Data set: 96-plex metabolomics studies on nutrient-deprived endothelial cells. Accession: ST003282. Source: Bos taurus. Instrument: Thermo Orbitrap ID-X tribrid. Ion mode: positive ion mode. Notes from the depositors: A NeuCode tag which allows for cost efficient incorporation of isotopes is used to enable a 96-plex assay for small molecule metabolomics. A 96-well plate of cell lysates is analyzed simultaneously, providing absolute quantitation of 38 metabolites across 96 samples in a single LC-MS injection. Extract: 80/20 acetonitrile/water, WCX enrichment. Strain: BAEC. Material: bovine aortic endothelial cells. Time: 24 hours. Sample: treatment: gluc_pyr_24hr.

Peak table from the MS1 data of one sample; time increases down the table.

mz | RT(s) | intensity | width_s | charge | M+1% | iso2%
253.753 | 799 | 1.8e5 | 6 | - | - | -
250.252 | 799 | 1.6e5 | 6 | - | - | -
252.704 | 799 | 1.3e5 | 5 | - | - | -
257.158 | 799 | 1.3e5 | 6 | - | - | -
285.283 | 799 | 5.6e5 | 7 | - | - | -
282.257 | 799 | 1.4e5 | 10 | - | - | -
347.460 | 799 | 1.5e5 | 6 | - | - | -
250.787 | 800 | 8.0e5 | 6 | 2 | 38 | -
250.789 | 800 | 7.2e5 | 6 | 2 | 43 | -
257.197 | 800 | 2.7e5 | 5 | - | - | -
254.317 | 800 | 2.7e5 | 10 | - | - | -
257.194 | 800 | 2.6e5 | 6 | - | - | -
256.329 | 800 | 2.0e5 | 8 | - | - | -
260.254 | 800 | 1.8e5 | 5 | - | - | -
260.210 | 800 | 1.3e5 | 6 | - | - | -
258.773 | 800 | 1.2e5 | 5 | - | - | -
259.779 | 800 | 1.1e5 | 8 | - | - | -
276.239 | 800 | 3.0e5 | 6 | 2 | 22 | -
284.228 | 800 | 2.1e5 | 6 | - | - | -
277.277 | 800 | 1.5e5 | 7 | - | - | -
260.249 | 802 | 4.8e5 | 6 | - | - | -
259.276 | 802 | 2.1e5 | 6 | - | - | -
253.258 | 802 | 1.8e5 | 6 | - | - | -
251.754 | 802 | 1.6e5 | 6 | - | - | -
252.255 | 802 | 1.4e5 | 6 | - | - | -
254.208 | 802 | 1.4e5 | 6 | - | - | -
255.770 | 802 | 1.3e5 | 7 | - | - | -
257.296 | 802 | 1.2e5 | 8 | - | - | -
252.759 | 802 | 1.1e5 | 6 | - | - | -
277.246 | 802 | 3.8e5 | 6 | - | - | -
282.257 | 802 | 1.7e5 | 6 | - | - | -
283.287 | 802 | 1.5e5 | 6 | 2 | 60 | -
285.702 | 802 | 1.4e5 | 6 | - | - | -
285.697 | 802 | 1.3e5 | 6 | - | - | -
348.305 | 802 | 7.3e5 | 6 | - | - | -
347.299 | 802 | 5.1e5 | 6 | - | - | -
348.303 | 802 | 3.3e5 | 6 | - | - | -
339.391 | 802 | 2.2e5 | 8 | 1 | 31 | -
257.698 | 804 | 1.5e5 | 8 | - | - | -
285.792 | 804 | 1.1e5 | 6 | - | - | -
257.338 | 956 | 3.1e5 | 2 | - | - | -
255.219 | 956 | 2.2e5 | 4 | - | - | -
252.197 | 956 | 2.1e5 | 21 | - | - | -
258.247 | 956 | 2.1e5 | 4 | - | - | -
253.203 | 956 | 2.0e5 | 8 | - | - | -
254.248 | 958 | 8.9e5 | 8 | 1 | 24 | 3
251.200 | 958 | 5.2e5 | 5 | - | - | -
257.329 | 958 | 3.6e5 | 10 | 1 | 13 | -
259.253 | 958 | 2.0e5 | 5 | - | - | -
256.322 | 958 | 2.0e5 | 7 | 1 | 17 | 23
256.312 | 958 | 1.3e5 | 4 | - | - | -
252.296 | 958 | 1.2e5 | 7 | 1 | 21 | -
256.222 | 958 | 9.1e5 | 8 | - | - | -
255.306 | 958 | 1.2e5 | 10 | - | - | -
227.114 | 958 | 1.2e5 | 76 | - | - | -
260.259 | 959 | 2.2e5 | 7 | - | - | -
256.312 | 959 | 1.3e5 | 8 | - | - | -
227.755 | 960 | 1.7e5 | 11 | - | - | -
228.232 | 960 | 1.4e5 | 8 | - | - | -
256.222 | 961 | 7.7e5 | 3 | - | - | -
254.210 | 961 | 1.0e6 | 3 | - | - | -
258.345 | 961 | 3.3e5 | 11 | - | - | -
250.286 | 961 | 1.3e5 | 16 | - | - | -
232.189 | 961 | 5.2e5 | 9 | - | - | -
235.247 | 961 | 1.3e5 | 11 | - | - | -
255.219 | 962 | 1.9e5 | 5 | - | - | -
255.251 | 962 | 1.4e5 | 14 | - | - | -
254.215 | 964 | 9.3e5 | 3 | - | - | -
259.253 | 964 | 2.7e5 | 6 | - | - | -
255.214 | 964 | 1.4e5 | 6 | - | - | -
259.296 | 964 | 1.2e5 | 9 | - | - | -
258.247 | 964 | 3.2e5 | 3 | - | - | -
255.200 | 964 | 1.2e5 | 6 | - | - | -
234.745 | 965 | 2.5e5 | 8 | - | - | -
230.270 | 965 | 2.5e5 | 8 | - | - | -
257.226 | 966 | 1.6e5 | 5 | 2 | 19 | -
251.200 | 966 | 6.8e5 | 8 | - | - | -
255.234 | 966 | 2.4e5 | 9 | - | - | -
229.285 | 966 | 2.9e5 | 5 | - | - | -
231.295 | 966 | 2.8e5 | 5 | - | - | -
234.249 | 966 | 1.2e5 | 8 | 2 | 31 | -
252.301 | 967 | 1.1e5 | 9 | - | - | -
230.292 | 968 | 3.0e5 | 6 | - | - | -
229.233 | 968 | 2.9e5 | 8 | - | - | -
258.278 | 969 | 2.9e5 | 6 | 1 | 10 | -
258.247 | 969 | 1.9e5 | 9 | - | - | -
259.253 | 969 | 1.9e5 | 5 | - | - | -
257.225 | 969 | 1.5e5 | 8 | - | - | -
231.297 | 969 | 8.8e5 | 9 | - | - | -
231.295 | 969 | 5.4e5 | 5 | - | - | -
233.741 | 969 | 1.9e5 | 11 | - | - | -
248.092 | 970 | 2.8e5 | 30 | - | - | -
253.277 | 970 | 1.6e5 | 8 | - | - | -
233.292 | 971 | 5.0e5 | 9 | - | - | -
233.308 | 971 | 1.9e5 | 6 | 1 | 13 | -
232.714 | 971 | 1.3e5 | 8 | - | - | -
228.275 | 971 | 1.1e5 | 6 | - | - | -
252.262 | 972 | 1.9e5 | 5 | - | - | -
252.274 | 972 | 1.6e5 | 13 | - | - | -
227.272 | 972 | 4.2e5 | 9 | - | - | -
227.162 | 972 | 3.8e5 | 13 | 1 | 11 | -
229.233 | 972 | 3.4e5 | 9 | - | - | -
233.305 | 972 | 2.2e5 | 11 | - | - | -
233.174 | 972 | 1.1e5 | 11 | - | - | -
251.255 | 973 | 2.6e5 | 14 | - | - | -
252.271 | 973 | 2.4e5 | 9 | - | - | -
251.258 | 973 | 2.0e5 | 14 | - | - | -
255.251 | 973 | 1.3e5 | 3 | - | - | -
248.094 | 973 | 4.7e5 | 28 | - | - | -
252.262 | 973 | 2.1e5 | 9 | 1 | 21 | -
233.316 | 974 | 7.1e5 | 6 | 1 | 5 | -
235.186 | 974 | 5.3e5 | 9 | - | - | -
234.183 | 974 | 3.0e5 | 9 | - | - | -
231.143 | 974 | 2.4e5 | 9 | - | - | -
233.156 | 974 | 1.9e5 | 9 | - | - | -
233.168 | 974 | 1.8e5 | 9 | - | - | -
234.162 | 974 | 1.1e5 | 8 | - | - | -
254.248 | 975 | 7.0e5 | 23 | - | - | -
258.159 | 975 | 1.2e5 | 9 | - | - | -
235.187 | 975 | 4.8e5 | 6 | - | - | -
255.251 | 977 | 1.1e5 | 6 | - | - | -
251.200 | 977 | 9.9e5 | 9 | - | - | -
235.323 | 977 | 2.9e5 | 11 | - | - | -
231.310 | 977 | 2.8e5 | 11 | - | - | -
257.232 | 978 | 1.5e5 | 30 | - | - | -
252.197 | 978 | 1.5e5 | 8 | - | - | -
235.310 | 979 | 8.1e5 | 12 | - | - | -
252.203 | 980 | 3.5e5 | 17 | - | - | -
255.214 | 980 | 3.4e5 | 5 | - | - | -
255.225 | 980 | 1.9e5 | 19 | - | - | -
255.293 | 981 | 1.3e5 | 9 | - | - | -
258.235 | 981 | 1.2e5 | 16 | - | - | -
228.249 | 982 | 3.4e5 | 9 | - | - | -
231.249 | 982 | 2.1e5 | 5 | - | - | -
257.302 | 983 | 1.1e5 | 3 | - | - | -
256.228 | 983 | 1.5e5 | 27 | 1 | 18 | -
253.212 | 983 | 1.3e5 | 27 | - | - | -
227.267 | 983 | 1.2e5 | 6 | - | - | -
249.187 | 984 | 1.2e5 | 27 | - | - | -
255.213 | 986 | 2.7e5 | 14 | - | - | -
230.283 | 986 | 4.4e5 | 9 | - | - | -
228.273 | 986 | 2.3e5 | 9 | 1 | 12 | -
229.280 | 986 | 1.8e5 | 12 | - | - | -
299.355 | 988 | 1.2e5 | 9 | - | - | -
299.360 | 990 | 9.7e5 | 9 | 1 | 16 | -
299.363 | 991 | 2.6e5 | 9 | - | - | -
296.348 | 991 | 2.5e5 | 6 | - | - | -
295.325 | 991 | 1.5e5 | 11 | - | - | -
300.367 | 991 | 1.4e5 | 8 | - | - | -
255.251 | 992 | 1.2e5 | 19 | - | - | -
231.249 | 992 | 4.1e5 | 8 | - | - | -
232.252 | 994 | 1.4e5 | 9 | - | - | -
294.332 | 994 | 1.0e6 | 6 | - | - | -
296.325 | 994 | 2.1e5 | 9 | - | - | -
293.302 | 994 | 1.6e5 | 6 | - | - | -
255.219 | 995 | 2.3e5 | 23 | - | - | -
253.201 | 997 | 1.5e5 | 11 | - | - | -
297.331 | 997 | 1.3e5 | 8 | - | - | -
303.378 | 997 | 1.2e5 | 9 | - | - | -
254.125 | 1005 | 1.9e5 | 11 | - | - | -
257.197 | 1006 | 4.3e5 | 20 | - | - | -
258.203 | 1008 | 2.6e5 | 20 | - | - | -
254.215 | 1009 | 5.7e5 | 11 | - | - | -
303.377 | 1010 | 9.5e5 | 9 | - | - | -
251.255 | 1012 | 1.9e5 | 20 | - | - | -
299.362 | 1013 | 1.0e6 | 6 | - | - | -
293.326 | 1013 | 2.5e5 | 6 | - | - | -
293.161 | 1013 | 1.1e5 | 16 | - | - | -
300.367 | 1015 | 9.6e5 | 8 | - | - | -
302.371 | 1015 | 7.3e5 | 16 | 1 | 4 | -
302.381 | 1015 | 2.8e5 | 16 | - | - | -
300.365 | 1015 | 1.7e5 | 6 | - | - | -
254.223 | 1016 | 1.7e5 | 8 | - | - | -
301.371 | 1018 | 2.6e5 | 8 | - | - | -
296.345 | 1018 | 1.9e5 | 14 | - | - | -
301.365 | 1018 | 1.2e5 | 5 | - | - | -
253.220 | 1019 | 1.9e5 | 6 | - | - | -
298.355 | 1019 | 7.2e5 | 14 | - | - | -
254.215 | 1020 | 3.0e5 | 14 | - | - | -
251.257 | 1020 | 1.3e5 | 9 | - | - | -
298.365 | 1021 | 7.3e5 | 13 | 1 | 12 | 10
293.326 | 1021 | 5.4e5 | 14 | - | - | -
303.401 | 1021 | 2.4e5 | 5 | - | - | -
292.323 | 1021 | 1.7e5 | 16 | - | - | -
301.375 | 1021 | 1.5e5 | 16 | - | - | -
301.366 | 1021 | 1.3e5 | 13 | - | - | -
294.338 | 1021 | 1.1e5 | 14 | - | - | -
253.218 | 1022 | 3.5e5 | 11 | - | - | -
253.217 | 1022 | 2.5e5 | 11 | - | - | -
299.371 | 1022 | 7.0e5 | 14 | 1 | 14 | 58
292.320 | 1022 | 3.9e5 | 14 | - | - | -
294.332 | 1022 | 2.3e5 | 16 | - | - | -
300.359 | 1022 | 1.1e5 | 13 | - | - | -
258.260 | 1023 | 3.3e5 | 13 | - | - | -
231.690 | 1023 | 3.1e5 | 8 | 1 | 4 | -
254.224 | 1025 | 3.4e5 | 8 | - | - | -
256.222 | 1025 | 1.9e5 | 14 | - | - | -
302.372 | 1026 | 7.7e5 | 16 | - | - | -
302.374 | 1026 | 2.7e5 | 6 | - | - | -
249.247 | 1027 | 2.8e5 | 8 | - | - | -
231.690 | 1027 | 5.0e5 | 8 | 2 | 19 | -
234.705 | 1027 | 3.2e5 | 13 | 2 | 30 | -
295.230 | 1027 | 5.0e5 | 17 | 1 | 19 | -
292.299 | 1027 | 1.8e5 | 6 | - | - | -
302.394 | 1027 | 1.3e5 | 8 | - | - | -
303.329 | 1027 | 1.2e5 | 9 | - | - | -
303.410 | 1027 | 1.1e5 | 5 | - | - | -
233.195 | 1028 | 2.9e5 | 6 | - | - | -
302.404 | 1029 | 1.3e5 | 9 | - | - | -
297.351 | 1032 | 2.6e5 | 8 | - | - | -
254.216 | 1033 | 1.7e5 | 4 | - | - | -
253.271 | 1034 | 2.8e5 | 14 | - | - | -
247.241 | 1034 | 2.2e5 | 9 | 1 | 16 | -
254.215 | 1036 | 2.0e5 | 5 | - | - | -
255.218 | 1036 | 1.7e5 | 6 | - | - | -
248.742 | 1037 | 1.4e5 | 6 | - | - | -
254.685 | 1037 | 1.1e5 | 11 | - | - | -
254.248 | 1038 | 3.7e5 | 17 | - | - | -
254.211 | 1038 | 1.4e5 | 10 | - | - | -
247.736 | 1038 | 1.3e5 | 8 | - | - | -
247.738 | 1039 | 1.4e5 | 10 | 2 | 28 | -
301.277 | 1040 | 1.7e5 | 7 | - | - | -
255.219 | 1040 | 1.5e5 | 6 | - | - | -
302.282 | 1041 | 2.1e5 | 10 | - | - | -
297.351 | 1043 | 2.9e5 | 8 | - | - | -
301.278 | 1043 | 1.6e5 | 9 | 1 | 21 | -
298.352 | 1043 | 1.1e5 | 11 | - | - | -
302.224 | 1044 | 2.0e5 | 11 | - | - | -
303.228 | 1046 | 1.5e5 | 11 | - | - | -
302.222 | 1046 | 1.4e5 | 12 | - | - | -
302.276 | 1047 | 1.1e5 | 13 | - | - | -
303.401 | 1049 | 5.2e5 | 6 | - | - | -
247.233 | 1049 | 4.4e5 | 11 | 1 | 13 | -
252.282 | 1049 | 1.3e5 | 3 | - | - | -
249.246 | 1051 | 3.6e5 | 9 | - | - | -
253.251 | 1051 | 3.0e5 | 5 | - | - | -
252.284 | 1051 | 2.1e5 | 11 | 1 | 29 | -
300.382 | 1052 | 3.2e5 | 5 | - | - | -
303.319 | 1052 | 1.3e5 | 20 | - | - | -
250.249 | 1052 | 6.6e5 | 22 | 1 | 7 | -
246.227 | 1052 | 2.5e5 | 11 | - | - | -
252.282 | 1052 | 1.3e5 | 3 | - | - | -
302.404 | 1054 | 9.4e5 | 6 | 1 | 3 | -
302.290 | 1054 | 5.6e5 | 17 | - | - | -
300.362 | 1054 | 5.6e5 | 6 | - | - | -
301.387 | 1054 | 1.8e5 | 9 | - | - | -
302.381 | 1054 | 1.7e5 | 11 | - | - | -
301.377 | 1054 | 1.3e5 | 6 | - | - | -
293.326 | 1054 | 1.3e5 | 9 | - | - | -
299.386 | 1054 | 1.2e5 | 6 | - | - | -
253.251 | 1054 | 3.2e5 | 5 | 1 | 15 | 3
246.255 | 1054 | 1.2e5 | 9 | - | - | -
259.350 | 1054 | 2.0e5 | 5 | - | - | -
299.355 | 1055 | 7.4e5 | 11 | - | - | -
303.377 | 1055 | 7.2e5 | 11 | - | - | -
302.395 | 1055 | 6.2e5 | 9 | - | - | -
301.368 | 1055 | 5.7e5 | 8 | - | - | -
300.382 | 1055 | 5.5e5 | 8 | - | - | -
302.374 | 1055 | 4.2e5 | 9 | - | - | -
298.359 | 1055 | 1.6e5 | 6 | - | - | -
299.365 | 1055 | 1.2e5 | 9 | - | - | -
249.245 | 1055 | 3.9e5 | 19 | - | - | -
248.217 | 1055 | 2.3e5 | 6 | - | - | -
258.353 | 1056 | 1.5e5 | 5 | - | - | -
257.681 | 1056 | 1.1e5 | 8 | 1 | 11 | -
247.233 | 1057 | 3.6e5 | 14 | - | - | -
256.340 | 1057 | 3.5e5 | 8 | 1 | 15 | -
254.248 | 1057 | 3.4e5 | 16 | 1 | 14 | 4
301.398 | 1058 | 1.1e5 | 8 | - | - | -
246.267 | 1058 | 1.4e5 | 6 | - | - | -
256.712 | 1059 | 1.1e5 | 9 | - | - | -
292.718 | 1060 | 2.2e5 | 8 | - | - | -
247.271 | 1060 | 4.0e5 | 9 | - | - | -
247.220 | 1060 | 1.3e5 | 6 | - | - | -
252.284 | 1060 | 1.9e5 | 9 | - | - | -
293.221 | 1061 | 1.7e5 | 8 | - | - | -
249.214 | 1061 | 3.5e5 | 9 | - | - | -
245.201 | 1061 | 1.2e5 | 8 | - | - | -
293.723 | 1063 | 1.4e5 | 9 | - | - | -
259.350 | 1064 | 1.9e5 | 6 | - | - | -
252.285 | 1064 | 1.3e5 | 12 | - | - | -
297.351 | 1065 | 3.1e5 | 9 | - | - | -
294.309 | 1065 | 2.4e5 | 6 | - | - | -
298.353 | 1065 | 1.3e5 | 13 | - | - | -
297.349 | 1066 | 3.1e5 | 19 | - | - | -
302.277 | 1066 | 2.5e5 | 5 | - | - | -
302.271 | 1066 | 2.3e5 | 5 | - | - | -
293.302 | 1066 | 2.1e5 | 11 | - | - | -
302.395 | 1066 | 1.1e5 | 6 | - | - | -
248.239 | 1066 | 5.1e5 | 28 | - | - | -
253.251 | 1066 | 1.3e5 | 6 | - | - | -
298.334 | 1068 | 6.0e5 | 9 | 1 | 30 | 34
297.327 | 1068 | 2.1e5 | 5 | - | - | -
247.220 | 1068 | 2.1e5 | 8 | - | - | -
258.224 | 1068 | 1.4e5 | 9 | - | - | -
298.335 | 1069 | 6.6e5 | 14 | - | - | -
293.304 | 1069 | 2.6e5 | 14 | - | - | -
300.331 | 1069 | 1.9e5 | 13 | - | - | -
296.327 | 1069 | 1.8e5 | 13 | - | - | -
297.331 | 1069 | 1.5e5 | 23 | - | - | -
302.290 | 1071 | 8.6e5 | 9 | 1 | 23 | -
302.271 | 1071 | 7.8e5 | 9 | - | - | -
298.337 | 1071 | 6.1e5 | 13 | 1 | 26 | -
301.284 | 1071 | 1.8e5 | 6 | - | - | -
297.328 | 1071 | 1.7e5 | 19 | - | - | -
297.334 | 1071 | 1.4e5 | 11 | - | - | -
302.283 | 1071 | 1.1e5 | 8 | - | - | -
303.280 | 1072 | 1.7e5 | 13 | - | - | -
249.276 | 1072 | 3.1e5 | 13 | - | - | -
250.282 | 1072 | 3.0e5 | 19 | - | - | -
254.248 | 1072 | 2.6e5 | 10 | 1 | 22 | 4
247.220 | 1072 | 2.3e5 | 8 | - | - | -
249.289 | 1072 | 1.4e5 | 13 | - | - | -
303.377 | 1074 | 9.2e5 | 8 | - | - | -
303.298 | 1074 | 1.8e5 | 9 | - | - | -
301.283 | 1074 | 1.5e5 | 14 | - | - | -
303.328 | 1074 | 1.3e5 | 16 | - | - | -
249.279 | 1074 | 2.7e5 | 14 | - | - | -
250.295 | 1074 | 2.1e5 | 14 | - | - | -
249.291 | 1074 | 1.9e5 | 14 | - | - | -
300.278 | 1076 | 6.8e5 | 6 | - | - | -
302.381 | 1076 | 2.8e5 | 8 | 1 | 19 | -
293.305 | 1076 | 2.3e5 | 19 | - | - | -
302.371 | 1076 | 1.5e5 | 9 | - | - | -
296.345 | 1076 | 1.2e5 | 19 | - | - | -
303.294 | 1076 | 1.1e5 | 11 | - | - | -
247.236 | 1076 | 6.9e5 | 9 | - | - | -
301.271 | 1077 | 3.9e5 | 6 | - | - | -
300.262 | 1077 | 2.9e5 | 9 | - | - | -
302.304 | 1077 | 2.9e5 | 6 | - | - | -
301.250 | 1077 | 2.8e5 | 6 | - | - | -
303.282 | 1077 | 2.0e5 | 9 | - | - | -
301.268 | 1077 | 1.8e5 | 6 | - | - | -
299.244 | 1077 | 1.5e5 | 8 | - | - | -
298.276 | 1077 | 1.5e5 | 9 | - | - | -
299.261 | 1077 | 1.2e5 | 8 | - | - | -
249.243 | 1077 | 4.4e5 | 9 | - | - | -
250.249 | 1077 | 2.8e5 | 10 | - | - | -
303.300 | 1079 | 9.9e5 | 9 | - | - | -
302.276 | 1079 | 9.1e5 | 16 | - | - | -
299.275 | 1079 | 7.5e5 | 9 | - | - | -
299.272 | 1079 | 6.5e5 | 8 | - | - | -
297.247 | 1079 | 3.4e5 | 9 | - | - | -
301.297 | 1079 | 2.6e5 | 8 | 1 | 15 | -
303.307 | 1079 | 1.6e5 | 9 | - | - | -
251.286 | 1079 | 1.6e5 | 5 | - | - | -
260.351 | 1079 | 1.2e5 | 14 | - | - | -
303.205 | 1080 | 3.8e5 | 6 | - | - | -
303.310 | 1080 | 3.2e5 | 11 | - | - | -
297.351 | 1080 | 3.2e5 | 11 | - | - | -
302.199 | 1080 | 2.5e5 | 8 | - | - | -
303.285 | 1080 | 1.7e5 | 8 | - | - | -
299.244 | 1080 | 1.6e5 | 9 | - | - | -
303.202 | 1080 | 1.3e5 | 9 | - | - | -
302.307 | 1080 | 1.2e5 | 13 | - | - | -
301.300 | 1080 | 1.1e5 | 14 | - | - | -
248.240 | 1080 | 9.9e5 | 13 | - | - | -
260.354 | 1081 | 4.1e5 | 11 | - | - | -
297.348 | 1082 | 3.3e5 | 9 | - | - | -
302.356 | 1082 | 1.7e5 | 5 | - | - | -
250.279 | 1082 | 1.7e5 | 8 | - | - | -
259.347 | 1082 | 3.3e5 | 13 | - | - | -
261.276 | 1082 | 1.8e5 | 9 | - | - | -
261.279 | 1082 | 1.2e5 | 11 | - | - | -
251.298 | 1082 | 1.2e5 | 15 | - | - | -
303.205 | 1083 | 2.8e5 | 5 | - | - | -
298.253 | 1083 | 2.4e5 | 6 | - | - | -
303.316 | 1083 | 2.0e5 | 11 | - | - | -
294.386 | 1083 | 1.6e5 | 13 | - | - | -
251.286 | 1083 | 1.5e5 | 7 | - | - | -
254.304 | 1084 | 2.3e5 | 11 | - | - | -
294.332 | 1085 | 1.4e5 | 13 | - | - | -
301.350 | 1085 | 1.3e5 | 6 | - | - | -
252.298 | 1085 | 1.9e5 | 5 | - | - | -
252.292 | 1085 | 1.6e5 | 10 | - | - | -
260.354 | 1085 | 4.4e5 | 11 | 1 | 15 | -
303.400 | 1086 | 4.1e5 | 6 | - | - | -
302.356 | 1086 | 2.5e5 | 6 | - | - | -
294.390 | 1088 | 5.3e5 | 9 | - | - | -
302.373 | 1088 | 1.5e5 | 6 | - | - | -
300.368 | 1088 | 1.3e5 | 5 | - | - | -
293.394 | 1088 | 1.3e5 | 8 | - | - | -
303.401 | 1090 | 9.7e5 | 6 | - | - | -
292.383 | 1090 | 2.2e5 | 11 | - | - | -
302.375 | 1090 | 1.9e5 | 11 | 1 | 21 | -
302.394 | 1090 | 1.6e5 | 6 | - | - | -
294.403 | 1090 | 1.3e5 | 6 | - | - | -
254.248 | 1090 | 4.1e5 | 13 | 1 | 16 | -
252.298 | 1090 | 1.4e5 | 5 | - | - | -
296.433 | 1091 | 4.8e5 | 6 | - | - | -
302.404 | 1091 | 2.5e5 | 9 | 1 | 24 | -
292.392 | 1091 | 2.3e5 | 8 | - | - | -
302.378 | 1091 | 2.2e5 | 8 | - | - | -
301.374 | 1091 | 1.9e5 | 9 | - | - | -
301.192 | 1091 | 1.8e5 | 6 | - | - | -
292.385 | 1091 | 1.6e5 | 8 | - | - | -
300.361 | 1091 | 1.4e5 | 6 | - | - | -
303.328 | 1091 | 1.2e5 | 23 | - | - | -
301.190 | 1091 | 1.2e5 | 11 | - | - | -
246.088 | 1091 | 6.8e5 | 16 | - | - | -
